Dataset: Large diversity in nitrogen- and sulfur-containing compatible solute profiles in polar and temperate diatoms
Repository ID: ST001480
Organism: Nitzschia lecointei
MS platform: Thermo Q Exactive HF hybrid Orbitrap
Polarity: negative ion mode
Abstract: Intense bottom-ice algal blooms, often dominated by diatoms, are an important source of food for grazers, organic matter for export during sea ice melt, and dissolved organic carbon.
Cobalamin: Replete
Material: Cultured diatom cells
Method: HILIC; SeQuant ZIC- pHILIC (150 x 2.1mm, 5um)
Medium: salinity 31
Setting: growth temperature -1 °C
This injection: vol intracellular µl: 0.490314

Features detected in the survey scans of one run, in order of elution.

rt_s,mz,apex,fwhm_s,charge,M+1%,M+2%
5,121.027,5.4e5,3,-,-,-
5,118.917,3.6e5,4,-,-,-
5,141.019,2.5e5,4,-,-,-
5,138.019,2.4e5,3,-,-,-
5,98.955,2.4e5,3,-,-,-
5,228.070,2.2e5,5,-,-,-
6,112.003,5.9e5,3,-,-,-
6,87.044,5.8e5,4,-,-,-
6,101.023,5.8e5,4,-,-,-
6,132.899,4.8e5,3,-,-,-
6,146.024,4.5e5,5,-,-,-
6,99.008,4.2e5,3,-,-,-
6,94.992,4.1e5,4,-,-,-
6,93.033,3.8e5,16,-,-,-
6,123.008,3.5e5,5,-,-,-
6,111.008,2.9e5,4,-,-,-
6,89.023,2.5e5,6,-,-,-
6,139.003,2.5e5,5,-,-,-
6,127.003,1.9e5,3,-,-,-
6,125.023,1.7e5,5,-,-,-
6,113.023,1.5e5,5,-,-,-
6,103.039,1.1e5,5,-,-,-
6,220.146,1.0e5,5,-,-,-
9,116.933,3.3e5,71,-,-,-
10,114.935,6.6e5,139,-,-,-
10,256.236,2.9e5,15,-,-,-
11,130.040,6.3e5,5,-,-,-
11,105.045,5.6e5,6,-,-,-
11,131.035,4.9e5,7,-,-,-
11,121.051,4.5e5,6,-,-,-
11,133.051,4.4e5,6,-,-,-
11,171.067,4.1e5,6,-,-,-
11,118.040,4.0e5,6,-,-,-
11,148.051,3.4e5,6,-,-,-
11,147.067,3.1e5,6,-,-,-
11,89.013,2.4e5,6,-,-,-
11,146.071,2.3e5,6,-,-,-
11,172.062,2.3e5,6,-,-,-
11,227.500,1.9e5,7,-,-,-
12,65.997,5.3e5,6,-,-,-
12,73.028,5.2e5,23,-,-,-
12,145.051,4.9e5,5,-,-,-
12,136.051,4.8e5,8,-,-,-
12,123.055,4.8e5,6,-,-,-
12,93.008,4.4e5,4,-,-,-
12,111.055,4.3e5,4,-,-,-
12,69.008,3.7e5,6,-,-,-
12,124.051,3.7e5,5,-,-,-
12,163.062,3.6e5,5,-,-,-
12,122.035,3.5e5,5,-,-,-
12,159.067,3.3e5,8,-,-,-
12,134.035,2.7e5,9,-,-,-
12,61.027,2.4e5,6,-,-,-
12,138.066,2.3e5,7,-,-,-
12,173.082,1.9e5,8,-,-,-
12,121.040,1.8e5,6,-,-,-
12,149.046,1.7e5,5,-,-,-
12,88.003,2.4e5,22,-,-,-
12,283.630,1.1e5,9,-,-,-
13,212.018,8.2e4,8,-,-,-
14,61.115,4.6e5,12,-,-,-
14,92.049,2.9e5,36,-,-,-
14,283.637,1.1e5,38,-,-,-
15,61.027,2.3e5,10,-,-,-
16,284.268,3.3e5,156,-,-,-
16,165.019,2.7e5,56,-,-,-
16,129.091,1.3e5,13,-,-,-
19,60.967,6.0e5,17,-,-,-
19,61.016,4.9e5,6,-,-,-
19,227.493,2.1e5,18,-,-,-
19,325.185,1.7e5,58,-,-,-
19,61.010,1.6e5,8,-,-,-
20,61.004,2.8e5,12,-,-,-
20,138.910,1.9e5,36,-,-,-
22,145.051,3.2e5,4,-,-,-
22,163.062,2.5e5,11,-,-,-
22,133.051,2.4e5,12,-,-,-
22,159.067,1.9e5,7,-,-,-
22,147.067,1.7e5,5,-,-,-
22,186.078,1.5e5,6,-,-,-
22,108.019,1.2e5,6,-,-,-
23,123.055,3.0e5,8,-,-,-
23,107.024,1.8e5,8,-,-,-
23,201.906,1.1e5,18,-,-,-
24,60.979,2.1e5,8,-,-,-
24,100.984,1.4e5,65,-,-,-
24,277.145,1.2e5,8,-,-,-
25,76.969,5.2e5,21,-,-,-
25,195.905,1.9e5,30,-,-,-
25,115.039,1.0e5,12,-,-,-
25,148.112,6.9e4,7,-,-,-
26,91.021,2.1e5,42,-,-,-
28,60.975,1.4e5,6,-,-,-
28,293.176,1.4e5,9,-,-,-
30,112.998,3.6e5,25,-,-,-
30,60.978,1.9e5,12,-,-,-
30,109.941,1.3e5,25,-,-,-
32,134.894,4.5e5,30,-,-,-
32,61.004,2.8e5,21,-,-,-
33,61.036,2.5e5,33,-,-,-
